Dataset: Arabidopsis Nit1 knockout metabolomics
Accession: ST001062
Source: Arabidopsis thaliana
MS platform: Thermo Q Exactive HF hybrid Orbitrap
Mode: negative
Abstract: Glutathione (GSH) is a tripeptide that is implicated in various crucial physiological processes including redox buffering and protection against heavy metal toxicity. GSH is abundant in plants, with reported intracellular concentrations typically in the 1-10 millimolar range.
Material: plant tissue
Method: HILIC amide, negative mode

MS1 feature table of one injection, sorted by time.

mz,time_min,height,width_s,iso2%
91.0025,6.84,1.7e6,8,-
403.1248,6.84,5.5e5,2,-
130.9624,6.84,1.4e6,2,-
128.9511,6.87,5.8e5,9,-
128.9846,6.87,1.8e6,6,-
130.0862,6.89,1.7e6,4,-
214.0484,6.89,4.1e5,3,-
478.0885,6.90,1.4e6,2,11
562.0502,6.90,8.5e5,2,20
128.9478,6.90,3.5e5,5,-
466.8034,6.92,4.0e6,7,-
632.7290,6.92,3.5e6,6,52
214.9188,6.92,2.2e6,8,-
716.6909,6.92,1.6e6,8,-
718.6892,6.92,9.6e5,6,28
800.6526,6.92,8.7e5,4,70
384.8396,6.92,6.3e5,7,-
300.8781,6.92,5.3e5,8,-
552.7637,6.92,5.1e5,7,-
74.2203,6.92,4.3e5,8,-
383.8453,6.92,3.4e5,8,-
297.8859,6.94,1.7e6,7,-
465.8087,6.94,6.8e5,7,-
468.8014,6.94,6.3e5,6,-
213.9239,6.94,4.2e5,8,-
636.7257,6.94,4.1e5,6,-
130.9626,6.96,4.9e5,2,-
352.1042,6.97,1.1e6,2,-
385.1145,6.97,3.7e5,2,-
220.0469,6.97,4.2e5,2,-
449.1418,6.97,3.5e5,2,-
61.9870,6.98,1.6e6,2,-
169.0400,6.98,3.3e5,3,-
162.0586,7.01,3.3e5,3,-
158.0450,7.01,1.5e6,3,-
351.1567,7.01,5.5e5,4,-
61.9870,7.02,2.0e6,3,-
181.0711,7.02,6.9e5,4,-
327.1300,7.02,5.8e5,4,3
119.0339,7.02,5.2e5,2,-
99.0076,7.02,4.9e5,5,-
325.1077,7.02,4.2e5,3,-
145.9488,7.03,5.2e5,3,-
277.1195,7.03,3.8e5,3,-
389.1126,7.03,3.7e5,3,-
341.1244,7.05,6.0e5,3,3
266.0884,7.06,3.3e6,6,2
130.0862,7.06,2.9e6,2,-
61.9870,7.06,2.6e6,1,-
119.0339,7.06,2.5e6,6,1
220.0824,7.06,1.8e6,6,1
219.0144,7.06,1.3e6,10,2
101.0232,7.06,9.0e5,5,-
89.0232,7.06,8.8e5,3,-
129.0182,7.06,6.5e5,5,-
145.9488,7.06,5.1e5,17,-
351.1776,7.07,1.3e6,3,2
214.0484,7.07,9.5e5,3,6
130.0863,7.07,4.0e6,4,-
351.0693,7.09,6.6e5,3,7
129.0183,7.10,6.4e5,3,-
158.0450,7.11,4.1e6,5,-
75.0075,7.11,1.6e6,2,-
158.9692,7.11,4.0e5,2,-
111.0076,7.12,4.0e5,5,-
189.0399,7.12,3.8e6,2,1
61.9870,7.12,3.0e6,6,-
196.0280,7.12,3.0e6,5,4
330.1198,7.12,2.7e6,3,2
296.0989,7.12,2.1e6,5,3
352.1042,7.12,2.0e6,3,2
129.0183,7.12,9.3e5,4,-
327.1300,7.12,6.7e5,3,-
71.0125,7.12,5.2e5,4,-
379.1362,7.12,3.7e5,5,-
341.1092,7.12,3.5e5,5,-
371.0988,7.12,3.4e5,2,-
112.0393,7.12,3.2e5,6,-
249.0253,7.13,7.3e5,8,-
175.9596,7.15,4.3e5,5,-
75.0076,7.17,4.7e6,3,1
340.1263,7.17,5.1e5,3,-
224.0232,7.17,4.1e5,3,-
128.9585,7.18,3.1e6,3,-
269.0881,7.18,9.6e5,3,-
216.0511,7.18,6.5e5,3,-
329.0882,7.18,4.5e5,3,-
112.0392,7.18,3.6e5,3,-
210.0438,7.20,6.4e5,3,6
111.0076,7.20,3.4e5,3,-
89.0232,7.21,3.7e6,3,-
112.9845,7.21,8.6e5,2,-
100.9324,7.21,3.8e5,5,-
87.0075,7.21,3.5e5,7,-
267.0361,7.21,4.4e5,8,-
469.2083,7.21,4.2e5,2,-
464.0728,7.22,2.1e6,2,13
91.0025,7.22,1.8e6,20,-
99.0077,7.22,8.6e5,2,-
548.0347,7.22,3.3e5,2,19
131.0339,7.23,5.6e5,2,-
71.0125,7.25,3.0e6,4,-
87.0075,7.26,6.3e5,2,-
85.0283,7.26,5.1e5,3,-
215.1034,7.27,5.5e5,3,-
162.9391,7.27,3.5e5,13,-
160.0606,7.28,4.6e6,1,-
128.9585,7.28,3.1e6,4,-
223.0646,7.28,1.7e6,7,-
78.9846,7.28,9.3e5,2,-
338.1097,7.29,2.6e6,18,-
174.0765,7.29,1.7e6,11,-
209.0088,7.29,1.2e6,3,-
155.0090,7.29,1.1e6,3,-
87.0075,7.29,1.1e6,3,-
111.0189,7.29,7.2e5,3,-
100.9324,7.29,5.8e5,5,-
227.0195,7.29,4.3e5,3,-
147.0653,7.29,4.2e5,19,-
354.1409,7.29,3.4e5,16,-
148.0428,7.29,3.2e6,3,-
327.1300,7.29,1.3e6,7,-
239.0197,7.29,8.4e5,2,-
116.0342,7.29,6.7e5,3,-
369.1341,7.29,3.6e5,3,-
340.1251,7.30,3.1e6,2,-
131.0339,7.30,2.0e6,4,-
91.0025,7.30,1.7e6,15,-
98.0236,7.30,4.1e5,5,-
344.1201,7.30,3.4e5,3,-
428.1965,7.32,8.2e5,2,-
248.1327,7.32,6.3e5,2,-
128.0343,7.33,3.1e6,11,-
201.0877,7.33,8.4e5,3,-
219.0772,7.33,6.3e5,2,-
384.0974,7.33,4.0e5,3,-
399.1414,7.33,3.9e5,2,-
403.1251,7.34,2.1e6,3,5
87.0076,7.34,2.0e6,3,-
154.9977,7.34,1.3e6,7,-
356.0662,7.34,3.7e5,6,-
583.1894,7.34,3.3e5,3,-
194.0487,7.34,2.7e6,10,-
176.0016,7.34,1.1e6,6,-
374.1126,7.34,9.4e5,8,-
469.0758,7.34,6.7e5,3,-
248.0777,7.34,5.6e5,2,-
62.7979,7.34,4.2e5,2,-
401.1093,7.34,4.2e5,4,-
453.1021,7.34,3.7e5,3,-
559.1317,7.34,3.6e5,2,-
252.0514,7.34,3.4e5,3,-
577.1424,7.34,3.3e5,2,-
344.0991,7.35,6.1e5,4,-
226.0356,7.35,3.8e5,3,-
85.0283,7.37,1.5e6,6,-
142.0499,7.38,1.1e6,1,-
231.0986,7.38,4.6e5,3,-
214.0718,7.38,4.1e5,3,-
339.1123,7.38,1.6e6,3,-
299.0986,7.38,1.4e6,11,-
169.0400,7.38,5.5e5,2,-
187.0720,7.38,3.6e5,2,-
519.1753,7.38,3.2e5,2,-
315.0726,7.39,4.7e6,2,-
131.0339,7.39,4.2e6,8,-
322.1146,7.39,3.3e6,2,-
149.0446,7.39,3.3e6,12,-
142.0500,7.39,3.1e6,2,-
128.9585,7.39,2.8e6,4,-
87.0075,7.39,2.4e6,10,-
85.0282,7.39,2.4e6,4,-
154.9977,7.39,1.8e6,6,-
471.1514,7.39,1.5e6,3,-
233.0302,7.39,1.5e6,2,-
244.1191,7.39,1.3e6,8,-
100.9324,7.39,1.0e6,14,-
125.0233,7.39,8.8e5,11,-
495.1363,7.39,7.2e5,3,-
553.1420,7.39,6.3e5,3,-
159.0484,7.39,6.0e5,19,-
120.0372,7.39,5.4e5,11,-
60.5126,7.39,4.8e5,11,-
63.9913,7.39,3.6e5,12,-
227.0658,7.39,3.6e5,3,-
208.0611,7.39,3.5e5,4,-
323.0806,7.40,7.4e5,3,-
388.1255,7.40,4.7e5,3,-
223.0246,7.41,6.3e5,5,-
213.0877,7.41,4.3e5,4,-
203.0557,7.42,2.0e6,3,-
179.0107,7.43,4.5e5,11,-
583.1890,7.43,3.2e5,4,-
73.0282,7.44,5.0e5,11,-
356.1215,7.44,4.2e5,3,-
179.0647,7.44,5.9e5,12,-
237.0439,7.44,3.7e5,7,-
513.2101,7.44,3.2e5,3,-
142.9976,7.45,4.8e6,8,-
112.9845,7.45,3.5e6,5,-
340.1251,7.45,3.3e6,3,-
129.0182,7.45,2.0e6,3,-
202.0717,7.45,1.6e6,6,-
95.0126,7.45,1.1e6,11,-
370.0639,7.45,9.9e5,7,-
353.0730,7.45,8.8e5,8,-
367.1055,7.45,7.9e5,9,-
383.0655,7.45,7.6e5,5,-
112.0393,7.45,6.2e5,6,-
179.0982,7.45,5.5e5,7,-
179.0461,7.45,5.4e5,10,-
83.0126,7.45,5.4e5,13,-
337.1509,7.45,5.4e5,4,-
163.0604,7.45,4.5e5,14,-
179.0628,7.45,4.4e5,10,-
401.0761,7.45,4.0e5,8,-
97.0283,7.45,3.9e5,9,-
264.0727,7.45,3.3e5,14,-
315.0726,7.46,2.7e6,3,-
226.0648,7.46,1.1e6,11,-
392.1238,7.46,5.4e5,2,-
112.9858,7.46,2.6e6,3,-
85.0282,7.46,1.9e6,3,-
160.0065,7.47,6.6e5,3,-
340.0710,7.47,5.5e5,3,-
313.1144,7.48,3.6e6,4,3
154.9977,7.48,1.4e6,2,-
341.1092,7.48,1.2e6,3,-
111.0076,7.48,8.7e5,17,13
179.0126,7.48,4.9e5,4,-
179.1008,7.48,3.7e5,3,-
267.1087,7.48,3.7e5,3,-
173.0084,7.49,4.0e6,15,-
99.0076,7.49,2.0e6,5,-
163.0240,7.49,1.9e6,12,-
358.0996,7.49,1.5e6,3,-
146.9650,7.49,8.9e5,5,-
352.1253,7.49,8.1e5,2,-
368.1203,7.49,7.5e5,9,-
330.1045,7.49,7.1e5,3,-
129.9747,7.49,6.8e5,5,-
237.0251,7.49,3.6e5,8,-
331.0803,7.49,3.2e5,3,-
283.0785,7.50,1.3e6,12,-
236.0048,7.51,1.6e6,7,-
144.0769,7.51,5.8e5,3,-
385.0815,7.51,5.4e5,2,-
513.2096,7.51,4.6e5,4,-
256.0594,7.51,4.2e5,7,-
321.1015,7.51,3.5e5,2,-
209.0599,7.51,3.4e5,2,-
71.0125,7.51,4.5e6,4,-
226.9962,7.51,4.3e6,3,34
191.0192,7.51,4.3e6,4,-
223.0246,7.51,3.7e6,3,-
129.0183,7.51,3.1e6,6,-
159.0654,7.51,2.3e6,2,-
501.1622,7.51,2.0e6,2,-
207.0294,7.51,2.0e6,2,11
299.0776,7.51,1.6e6,4,-
103.0025,7.51,1.5e6,2,-
313.0933,7.51,1.4e6,4,-
88.9868,7.51,1.4e6,2,-
303.0361,7.51,1.3e6,3,-
325.0568,7.51,9.5e5,2,-
352.1406,7.51,8.7e5,2,-
387.0939,7.51,7.9e5,2,-
241.0466,7.51,6.8e5,3,-
197.0087,7.51,6.7e5,3,-
245.0666,7.51,6.4e5,2,-
135.0441,7.51,6.2e5,3,-
249.0617,7.51,6.0e5,3,-
317.1244,7.51,5.9e5,2,-
534.0190,7.51,5.9e5,3,-
518.0450,7.51,5.7e5,3,-
339.0724,7.51,5.6e5,2,-
129.0547,7.51,5.5e5,2,-
319.0309,7.51,5.5e5,4,-
261.0254,7.51,3.9e5,3,-
165.0396,7.51,3.8e5,14,-
201.0764,7.51,3.8e5,2,-
291.0360,7.51,3.5e5,3,-
116.9274,7.51,3.4e5,3,-
503.1790,7.51,3.4e5,2,-
209.0088,7.52,1.0e6,2,-
96.9589,7.52,7.2e5,2,-
231.9316,7.52,6.1e5,3,-
112.5141,7.52,5.5e5,2,-
239.0196,7.52,4.7e5,2,-
511.1844,7.52,4.6e5,2,-
137.0234,7.53,4.4e5,4,-
281.0668,7.53,3.7e5,2,-
272.0627,7.54,2.1e6,2,-
160.0607,7.54,1.6e6,4,-
189.0592,7.54,8.9e5,9,-
175.0605,7.54,8.8e5,4,-
245.0434,7.54,6.4e5,2,-
359.0990,7.54,6.0e5,2,-
303.1090,7.54,5.5e5,2,-
350.0732,7.54,4.5e5,2,-
233.0302,7.54,4.2e5,3,-
380.0839,7.54,4.0e5,3,-
208.0282,7.54,4.0e5,1,-
539.1623,7.54,3.6e5,2,-
147.0290,7.54,1.8e6,4,-
238.0357,7.54,1.4e6,1,-
122.0237,7.54,1.3e6,2,-
146.9650,7.54,6.1e5,2,-
364.0890,7.54,4.1e5,1,-
341.0728,7.55,1.3e6,1,-
172.0608,7.55,7.7e5,6,-
325.0778,7.55,5.3e5,2,-
352.1253,7.55,4.5e5,3,-
320.0626,7.55,4.2e5,1,-
302.0521,7.55,3.8e5,2,-
355.0886,7.55,3.2e5,2,-
359.1198,7.56,5.6e5,2,-
234.0231,7.56,5.1e5,1,-
113.9876,7.56,3.3e5,2,-
209.0664,7.57,1.6e6,4,-
99.0076,7.57,1.3e6,6,-
87.0075,7.58,1.5e6,3,-
452.9236,7.58,3.5e5,3,-
248.9605,7.59,2.3e6,3,-
180.9723,7.59,1.7e6,3,-
316.9483,7.59,1.1e6,3,-
384.9359,7.59,5.3e5,3,-
184.0585,7.59,4.8e5,3,-
384.0799,7.59,4.5e5,3,-
504.0295,7.59,3.7e6,4,16
142.9977,7.59,3.5e6,5,-
343.1249,7.59,3.4e6,3,-
181.0711,7.59,2.5e6,3,-
278.0318,7.59,2.4e6,5,-
297.1193,7.59,2.1e6,3,-
196.0223,7.59,1.5e6,3,-
222.9833,7.59,9.2e5,3,-
296.1354,7.59,9.0e5,3,-
231.0486,7.59,9.0e5,2,-
181.0595,7.59,7.5e5,4,-
341.1092,7.59,7.1e5,3,-
95.0127,7.59,6.9e5,4,-
346.0193,7.59,6.5e5,3,-
125.0234,7.59,5.2e5,6,-
83.0126,7.59,4.9e5,4,-
174.9674,7.59,4.5e5,4,-
332.9823,7.59,3.5e5,3,-
243.0123,7.60,1.4e6,5,-
223.0281,7.61,7.6e5,5,-
294.1196,7.61,4.5e5,2,-
180.0587,7.62,4.5e6,7,-
168.0328,7.62,4.1e6,3,-
87.0075,7.62,3.6e6,2,-
131.0340,7.62,2.9e6,4,-
146.0449,7.62,2.7e6,3,-
309.1128,7.62,2.4e6,3,-
133.0657,7.62,1.7e6,5,-
326.1096,7.62,1.4e6,3,-
116.0706,7.62,1.4e6,7,-
359.1200,7.62,1.2e6,2,-
174.0162,7.62,1.2e6,2,-
304.0679,7.62,9.0e5,3,-
173.0447,7.62,8.7e5,6,-
144.0294,7.62,8.0e5,2,-
313.1306,7.62,7.6e5,2,-
201.0013,7.62,7.4e5,5,-
299.0986,7.62,7.3e5,3,-
73.0282,7.62,6.6e5,5,-
234.0231,7.62,6.6e5,2,-
175.0688,7.62,6.6e5,2,-
120.0372,7.62,6.4e5,4,-
572.0171,7.62,6.0e5,4,-
120.9954,7.62,5.6e5,2,-
338.1096,7.62,5.5e5,2,-
344.1281,7.62,5.4e5,3,-
293.0993,7.62,5.0e5,2,-
301.0602,7.62,4.8e5,2,-
79.9561,7.62,4.3e5,5,-
279.0356,7.62,3.9e5,3,-
209.0489,7.62,3.6e5,1,-
204.0874,7.62,3.6e5,6,-
102.0185,7.62,3.5e5,4,-
134.0165,7.62,4.9e6,1,-
221.0488,7.62,2.4e6,3,-
182.9905,7.62,2.3e6,6,-
175.0312,7.62,1.9e6,4,-
195.0329,7.62,1.5e6,5,-
341.0729,7.62,1.2e6,2,-
447.1725,7.62,1.0e6,2,-
351.1565,7.62,7.9e5,3,-
390.0540,7.62,5.7e5,2,-
109.0102,7.62,5.4e5,4,-
293.1245,7.62,4.4e5,3,-
126.0187,7.62,4.3e5,2,-
490.0135,7.62,4.1e5,5,-
106.9797,7.63,2.8e6,6,-
361.0678,7.63,8.4e5,3,-
357.0832,7.63,7.6e5,3,-
501.1261,7.63,3.8e5,2,-
129.0183,7.64,5.1e6,2,-
